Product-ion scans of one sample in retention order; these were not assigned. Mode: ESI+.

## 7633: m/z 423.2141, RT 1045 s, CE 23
m/z	int [%]
423.214	100
314.708	1
92.997	1
89.060	1

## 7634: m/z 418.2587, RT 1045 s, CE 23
m/z	int [%]
270.180	100
217.142	95
176.076	98

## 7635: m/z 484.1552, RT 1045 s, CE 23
m/z	int [%]
467.357	11
399.177	100
399.146	8
229.216	5
228.961	8
217.226	4
157.819	5
134.140	4
133.086	6
107.967	36

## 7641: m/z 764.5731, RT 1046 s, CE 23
m/z	int [%]
663.453	28
607.392	11
575.504	3
551.328	4
228.964	6
102.128	100
85.101	4

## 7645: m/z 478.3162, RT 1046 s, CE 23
m/z	int [%]
400.231	39
284.313	42
228.968	100
198.229	44
107.074	38
56.015	37

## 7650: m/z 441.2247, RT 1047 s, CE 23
m/z	int [%]
441.297	3
441.224	100
441.191	5

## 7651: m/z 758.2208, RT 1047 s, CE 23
m/z	int [%]
503.108	64
429.089	78
415.036	53
359.028	37
355.069	55
299.062	100
295.104	15
281.051	53
239.095	15
221.085	25

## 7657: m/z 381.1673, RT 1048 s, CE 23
m/z	int [%]
381.356	2
381.298	7
381.167	100
380.352	2

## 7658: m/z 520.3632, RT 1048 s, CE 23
m/z	int [%]
345.035	90
283.839	97
60.951	100

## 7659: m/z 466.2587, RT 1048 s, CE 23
m/z	int [%]
462.236	39
403.751	35
381.167	100
328.963	31
285.200	41
228.968	85
170.144	33
125.088	31
93.933	37
63.985	35

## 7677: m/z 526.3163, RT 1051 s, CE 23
m/z	int [%]
464.351	6
441.225	100
347.807	6
327.202	7
228.963	7
217.791	6
202.078	39
107.967	27
89.060	8
69.082	6

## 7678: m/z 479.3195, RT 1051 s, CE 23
m/z	int [%]
406.745	17
290.274	16
203.049	16
202.859	20
202.078	100
159.069	16
103.068	16

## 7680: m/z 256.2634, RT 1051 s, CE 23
m/z	int [%]
256.263	100

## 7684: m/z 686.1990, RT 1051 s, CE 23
m/z	int [%]
686.204	17
431.086	100
430.088	45
429.088	59
361.026	30
360.028	13
359.029	28
357.066	34
356.070	18
355.070	43

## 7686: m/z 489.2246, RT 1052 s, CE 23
m/z	int [%]
489.224	100
433.249	1
377.188	1

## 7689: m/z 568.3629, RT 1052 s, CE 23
m/z	int [%]
484.274	9
483.272	100
378.773	8
339.366	7
228.966	10
211.867	8
112.022	7
107.967	8

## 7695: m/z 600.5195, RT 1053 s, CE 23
m/z	int [%]
595.195	44
462.290	36
228.975	46
228.962	100
227.176	48
124.861	40
107.010	43
104.876	36
71.965	46

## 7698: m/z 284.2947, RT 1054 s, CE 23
m/z	int [%]
284.294	100

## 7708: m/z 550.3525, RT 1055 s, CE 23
m/z	int [%]
454.461	56
343.282	64
277.241	64
270.165	64
231.911	62
202.089	100
181.985	62
135.902	65

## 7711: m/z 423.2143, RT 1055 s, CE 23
m/z	int [%]
423.214	100
322.181	1
133.086	1
89.060	1

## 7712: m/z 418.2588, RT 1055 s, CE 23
m/z	int [%]
418.257	67
228.966	100
181.970	58
95.081	51
61.030	48

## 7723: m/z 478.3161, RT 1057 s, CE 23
m/z	int [%]
415.141	87
339.005	59
293.155	59
265.317	65
249.089	55
228.969	100
228.093	56
199.894	60
62.090	55
60.073	53

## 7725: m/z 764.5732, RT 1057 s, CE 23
m/z	int [%]
663.452	22
607.391	17
551.331	5
228.965	7
202.089	4
102.128	100
85.101	4

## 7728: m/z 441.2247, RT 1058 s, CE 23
m/z	int [%]
441.224	100
228.965	1

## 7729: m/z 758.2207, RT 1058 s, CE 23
m/z	int [%]
503.107	55
429.089	62
415.036	50
359.028	41
355.070	44
341.017	20
299.062	100
281.051	50
221.084	29
149.045	16

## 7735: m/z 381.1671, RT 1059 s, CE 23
m/z	int [%]
381.355	3
381.297	6
381.167	100
380.352	2

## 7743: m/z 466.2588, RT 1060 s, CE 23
m/z	int [%]
381.167	100
228.965	68
122.134	50
120.939	54
107.967	87
102.877	53

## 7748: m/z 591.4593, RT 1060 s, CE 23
m/z	int [%]
591.459	100
72.903	1

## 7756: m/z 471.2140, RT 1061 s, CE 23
m/z	int [%]
471.214	100
405.319	2
334.679	1
334.384	1
281.911	1
135.828	1
91.038	1
89.060	1

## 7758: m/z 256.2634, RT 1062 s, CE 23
m/z	int [%]
256.263	100

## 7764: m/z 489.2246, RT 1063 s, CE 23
m/z	int [%]
489.224	100
433.250	1
377.187	1
202.066	1

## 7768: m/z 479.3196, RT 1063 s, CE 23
m/z	int [%]
124.168	90
94.931	100
87.900	88
67.031	91

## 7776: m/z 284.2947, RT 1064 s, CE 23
m/z	int [%]
284.295	100
202.077	1

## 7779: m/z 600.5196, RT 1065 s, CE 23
m/z	int [%]
445.895	17
337.964	21
228.970	38
224.873	19
202.078	100
181.959	18
143.841	17
123.157	18
121.011	16
89.060	21

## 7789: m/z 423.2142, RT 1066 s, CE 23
m/z	int [%]
423.214	100
202.079	3
133.086	1
89.060	1
61.020	1

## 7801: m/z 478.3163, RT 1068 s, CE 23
m/z	int [%]
340.035	61
228.972	95
228.959	100
194.393	59
152.706	60
132.758	56
51.509	61

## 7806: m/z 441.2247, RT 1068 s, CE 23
m/z	int [%]
441.296	3
441.224	100
441.191	5

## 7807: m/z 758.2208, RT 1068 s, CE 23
m/z	int [%]
503.108	51
429.089	69
415.037	38
359.029	46
355.070	43
299.062	100
281.051	45
239.095	16
221.084	22
149.045	17

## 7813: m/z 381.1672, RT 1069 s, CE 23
m/z	int [%]
381.167	100
228.969	1

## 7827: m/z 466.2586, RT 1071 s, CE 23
m/z	int [%]
381.167	100
228.963	57
193.098	33
180.035	31
157.164	30
107.967	86
95.984	37
85.088	31
55.001	30
51.979	32

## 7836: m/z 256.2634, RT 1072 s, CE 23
m/z	int [%]
256.263	100

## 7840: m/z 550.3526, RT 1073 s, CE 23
m/z	int [%]
500.300	42
456.830	44
378.249	57
202.089	100
159.104	44

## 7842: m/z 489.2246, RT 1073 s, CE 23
m/z	int [%]
489.224	100
433.250	1
377.188	1

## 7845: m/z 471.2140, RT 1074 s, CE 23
m/z	int [%]
471.214	100
454.342	1
405.322	2
359.963	1
237.134	3
228.965	2
169.034	1
103.065	2
102.957	1
89.060	1

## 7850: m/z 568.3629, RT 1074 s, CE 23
m/z	int [%]
564.624	12
564.268	10
483.270	100
228.970	22
200.222	11
169.216	11
107.967	13
103.118	10
75.093	11
71.933	11

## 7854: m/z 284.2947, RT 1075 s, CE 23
m/z	int [%]
284.294	100

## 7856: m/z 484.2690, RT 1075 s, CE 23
m/z	int [%]
484.274	100
467.356	5
400.180	5
399.178	53
338.687	2
163.870	3
133.086	4
110.854	2
107.967	19
91.061	2

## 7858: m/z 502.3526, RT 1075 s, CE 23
m/z	int [%]
488.883	38
415.037	100
309.011	38
299.951	37
299.060	60
281.051	46
205.046	39
161.866	37
123.920	40
81.997	37

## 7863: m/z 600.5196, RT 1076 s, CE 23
m/z	int [%]
461.176	47
228.962	100
224.936	50
163.095	44
89.060	60
74.889	49

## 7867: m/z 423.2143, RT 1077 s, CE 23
m/z	int [%]
423.214	100
276.776	1
133.086	1
89.060	1

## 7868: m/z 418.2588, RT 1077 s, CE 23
m/z	int [%]
364.946	98
298.054	100
122.901	88
115.008	99

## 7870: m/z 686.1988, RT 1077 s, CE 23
m/z	int [%]
686.201	19
431.086	100
430.088	40
429.087	58
361.026	24
359.029	22
357.069	35
356.070	19
355.071	33
221.084	14

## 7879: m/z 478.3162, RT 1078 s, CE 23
m/z	int [%]
228.963	100
202.089	84
170.795	48
135.904	46
106.134	53

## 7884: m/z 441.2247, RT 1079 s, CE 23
m/z	int [%]
441.295	3
441.225	100
441.190	6

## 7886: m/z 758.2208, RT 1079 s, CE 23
m/z	int [%]
503.107	55
429.088	67
415.036	41
359.028	28
355.069	56
341.018	17
299.062	100
281.051	44
239.095	21
221.085	20

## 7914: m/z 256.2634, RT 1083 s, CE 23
m/z	int [%]
256.263	100

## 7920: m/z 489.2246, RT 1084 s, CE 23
m/z	int [%]
489.224	100
433.251	1
377.187	1
156.173	1

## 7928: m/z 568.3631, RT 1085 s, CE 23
m/z	int [%]
483.273	100
351.655	10
228.971	21
175.820	11
117.022	10
107.141	11
62.068	10

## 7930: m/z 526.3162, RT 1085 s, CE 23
m/z	int [%]
499.743	4
441.260	7
441.224	100
368.709	4
327.201	14
227.738	4
107.967	15
107.080	4
89.060	6

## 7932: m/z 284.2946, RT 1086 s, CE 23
m/z	int [%]
284.294	100

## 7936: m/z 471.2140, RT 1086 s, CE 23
m/z	int [%]
471.214	100
405.321	3
294.313	1
278.844	1
238.958	1
237.133	2
161.821	1
53.055	2

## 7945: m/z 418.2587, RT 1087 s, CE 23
m/z	int [%]
418.259	100
285.156	60
228.967	90
198.119	65
105.891	64
50.074	72

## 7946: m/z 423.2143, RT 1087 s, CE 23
m/z	int [%]
423.214	100
146.049	1
133.086	1
89.060	1

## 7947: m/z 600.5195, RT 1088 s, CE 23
m/z	int [%]
515.103	67
305.798	68
249.773	73
228.966	100
192.097	64
129.911	60
96.088	63

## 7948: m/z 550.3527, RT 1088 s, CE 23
m/z	int [%]
421.111	97
214.473	88
179.761	86
176.959	83
167.676	82
146.795	93
104.815	90
91.498	81
81.651	88
62.225	100

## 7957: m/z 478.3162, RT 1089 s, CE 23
m/z	int [%]
345.676	39
297.145	40
286.828	41
228.969	76
202.089	100
100.114	49

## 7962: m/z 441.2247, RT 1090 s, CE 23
m/z	int [%]
441.298	3
441.224	100

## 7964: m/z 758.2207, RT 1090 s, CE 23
m/z	int [%]
503.107	75
429.089	71
415.036	42
359.029	44
355.069	48
341.018	19
299.062	100
281.051	56
221.084	21
149.045	21

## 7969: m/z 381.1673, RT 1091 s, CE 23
m/z	int [%]
381.167	100
228.966	1

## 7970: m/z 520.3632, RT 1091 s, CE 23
m/z	int [%]
452.143	53
403.899	55
403.861	66
228.965	91
202.089	100
125.052	55
55.990	54

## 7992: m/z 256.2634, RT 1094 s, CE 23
m/z	int [%]
256.263	100

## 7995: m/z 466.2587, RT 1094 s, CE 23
m/z	int [%]
381.167	100
228.970	33
171.866	34
128.865	31
107.967	46
103.927	30
69.915	32

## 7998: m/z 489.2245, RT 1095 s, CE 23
m/z	int [%]
489.224	100
433.249	1
377.187	1

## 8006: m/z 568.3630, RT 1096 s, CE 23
m/z	int [%]
483.272	100
318.049	12
202.078	70
148.852	9
102.996	11
99.878	10

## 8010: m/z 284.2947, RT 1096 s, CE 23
m/z	int [%]
284.295	100
202.078	1

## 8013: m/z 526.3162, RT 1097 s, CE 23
m/z	int [%]
492.506	6
441.225	100
327.201	8
202.077	30
153.996	7
143.931	6
133.086	6
132.825	6
107.967	18

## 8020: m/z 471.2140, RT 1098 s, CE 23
m/z	int [%]
471.215	100
405.322	2
364.221	2
219.123	2
203.081	2
202.078	8
97.905	1
92.124	1

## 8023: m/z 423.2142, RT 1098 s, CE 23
m/z	int [%]
423.214	100
352.862	1
342.718	1
142.100	1
123.065	1
118.855	1
100.050	1
89.060	1
82.063	1
66.009	1

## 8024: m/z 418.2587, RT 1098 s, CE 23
m/z	int [%]
292.316	73
231.908	75
228.967	100
181.036	71
178.945	70
150.010	70
123.051	75

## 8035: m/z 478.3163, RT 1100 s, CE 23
m/z	int [%]
373.168	54
337.006	50
229.247	51
228.964	95
202.089	100
187.998	50
123.105	51
94.921	53

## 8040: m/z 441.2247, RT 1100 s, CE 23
m/z	int [%]
441.298	3
441.224	100

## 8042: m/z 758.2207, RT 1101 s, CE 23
m/z	int [%]
503.107	58
429.089	58
415.036	38
359.028	28
355.070	38
299.062	100
281.051	46
239.095	14
221.084	23
149.045	14

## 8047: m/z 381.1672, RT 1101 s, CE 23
m/z	int [%]
381.167	100
228.966	1

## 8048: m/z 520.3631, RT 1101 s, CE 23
m/z	int [%]
298.902	71
284.909	100
228.968	91
135.935	75
132.112	67
101.042	60
75.992	65

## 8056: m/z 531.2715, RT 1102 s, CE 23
m/z	int [%]
531.271	100
445.397	2
355.865	2
163.066	2
128.892	2
119.005	2
76.065	2

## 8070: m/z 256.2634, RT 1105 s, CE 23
m/z	int [%]
256.263	100
256.186	1

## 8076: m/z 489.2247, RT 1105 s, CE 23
m/z	int [%]
489.224	100
433.251	1
418.994	1
377.188	1

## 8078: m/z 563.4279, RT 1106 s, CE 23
m/z	int [%]
563.428	100

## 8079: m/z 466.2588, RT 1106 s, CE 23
m/z	int [%]
466.258	42
381.167	100
347.750	43
228.972	52
228.959	49
202.089	66
107.967	77

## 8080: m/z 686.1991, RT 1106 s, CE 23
m/z	int [%]
431.087	100
430.089	30
429.090	43
361.026	28
359.028	16
357.068	29
356.070	19
355.070	30
239.095	13
221.085	13

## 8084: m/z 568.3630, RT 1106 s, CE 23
m/z	int [%]
483.270	100
228.966	11
128.833	10
125.988	9

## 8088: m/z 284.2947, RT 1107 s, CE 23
m/z	int [%]
284.294	100

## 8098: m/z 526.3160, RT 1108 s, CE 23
m/z	int [%]
442.228	6
441.224	100
327.202	8
287.084	5
270.235	5
193.018	5
133.086	8
107.967	17
87.901	5
80.097	5

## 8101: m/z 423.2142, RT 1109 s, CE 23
m/z	int [%]
423.214	100
403.311	1
395.783	1
392.919	1
313.187	1
217.850	1
214.175	1
133.086	1
89.060	2

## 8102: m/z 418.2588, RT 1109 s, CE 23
m/z	int [%]
305.686	54
238.169	53
228.966	100
198.835	54
184.934	59
169.962	57

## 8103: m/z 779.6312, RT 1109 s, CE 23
m/z	int [%]
452.473	44
428.821	41
422.688	45
375.862	44
286.764	42
240.787	43
228.968	100
184.074	86
109.962	48
84.017	43

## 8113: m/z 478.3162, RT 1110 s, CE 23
m/z	int [%]
281.066	69
228.969	100
221.195	58
165.891	58
163.086	54
138.876	53
137.022	52
133.032	63
59.035	56

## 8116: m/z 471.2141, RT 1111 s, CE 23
m/z	int [%]
471.214	100
405.319	2
317.960	1
270.788	1
237.133	3
217.963	1
203.081	1
202.078	8

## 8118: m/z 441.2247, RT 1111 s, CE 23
m/z	int [%]
441.225	100
202.078	2

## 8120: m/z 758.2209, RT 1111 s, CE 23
m/z	int [%]
503.108	64
429.089	68
415.037	53
359.029	45
355.070	52
299.062	100
281.052	47
239.096	18
221.084	23
202.078	28

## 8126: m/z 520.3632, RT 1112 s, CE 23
m/z	int [%]
444.221	18
209.876	16
202.078	100
187.085	16
144.949	16
126.891	16
94.911	16

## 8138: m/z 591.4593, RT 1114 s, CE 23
m/z	int [%]
591.459	100
419.312	1

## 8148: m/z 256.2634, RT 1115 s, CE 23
m/z	int [%]
256.263	100

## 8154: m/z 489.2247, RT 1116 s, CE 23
m/z	int [%]
489.224	100
433.249	1
377.186	1
228.965	1

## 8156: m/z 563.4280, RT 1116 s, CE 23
m/z	int [%]
563.428	100
228.969	1

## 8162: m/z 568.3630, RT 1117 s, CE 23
m/z	int [%]
483.271	100
449.877	12
439.165	12
291.917	13
273.928	13
228.969	17
202.089	18
136.980	13
131.005	12
75.040	12

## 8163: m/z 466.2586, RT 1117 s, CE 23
m/z	int [%]
381.165	100
342.042	52
288.928	54
129.151	49
107.967	97
71.044	46

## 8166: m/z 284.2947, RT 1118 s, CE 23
m/z	int [%]
284.294	100

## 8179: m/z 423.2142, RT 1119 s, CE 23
m/z	int [%]
423.214	100
395.026	1
340.228	1
264.752	1
215.124	1
188.077	1
129.130	1
89.060	1
88.126	1
77.963	1

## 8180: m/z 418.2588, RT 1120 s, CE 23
m/z	int [%]
418.259	49
228.967	100
202.089	63
125.066	38
96.073	33
52.049	30

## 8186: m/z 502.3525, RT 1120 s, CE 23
m/z	int [%]
502.350	67
454.704	54
415.036	72
299.061	82
281.051	72
228.971	62
228.959	67
202.089	100
149.045	59
65.022	54

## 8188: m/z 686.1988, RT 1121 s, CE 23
m/z	int [%]
686.201	17
431.087	100
430.089	42
429.089	45
361.025	13
360.031	12
359.029	28
357.068	32
356.070	23
355.070	29

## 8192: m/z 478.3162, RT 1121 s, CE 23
m/z	int [%]
303.294	79
235.750	75
178.089	65
163.839	100
75.914	86
57.907	84

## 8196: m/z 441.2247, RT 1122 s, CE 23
m/z	int [%]
441.297	3
441.224	100

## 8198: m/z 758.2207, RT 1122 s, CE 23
m/z	int [%]
503.107	69
429.089	71
415.036	53
359.028	45
355.070	52
341.018	19
299.061	100
281.051	50
239.095	25
221.085	18

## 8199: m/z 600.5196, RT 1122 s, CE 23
m/z	int [%]
497.826	69
487.793	80
435.945	60
424.146	60
415.252	64
398.897	65
203.922	67
165.900	68
89.060	100
72.021	60

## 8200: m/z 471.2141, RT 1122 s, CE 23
m/z	int [%]
471.214	100
405.321	2
362.254	1
293.973	1
237.134	2
107.898	2

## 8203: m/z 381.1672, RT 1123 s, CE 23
m/z	int [%]
381.355	3
381.298	7
381.167	100
380.353	3

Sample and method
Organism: Homo sapiens
Acquired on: Thermo Orbitrap Exploris 240
Strain: HFF-hTERT fibroblasts
Time: 72 hours post infection
Material: cultured fibroblast cells
Treatment: HCMV infection (TB40/E-GFP)
This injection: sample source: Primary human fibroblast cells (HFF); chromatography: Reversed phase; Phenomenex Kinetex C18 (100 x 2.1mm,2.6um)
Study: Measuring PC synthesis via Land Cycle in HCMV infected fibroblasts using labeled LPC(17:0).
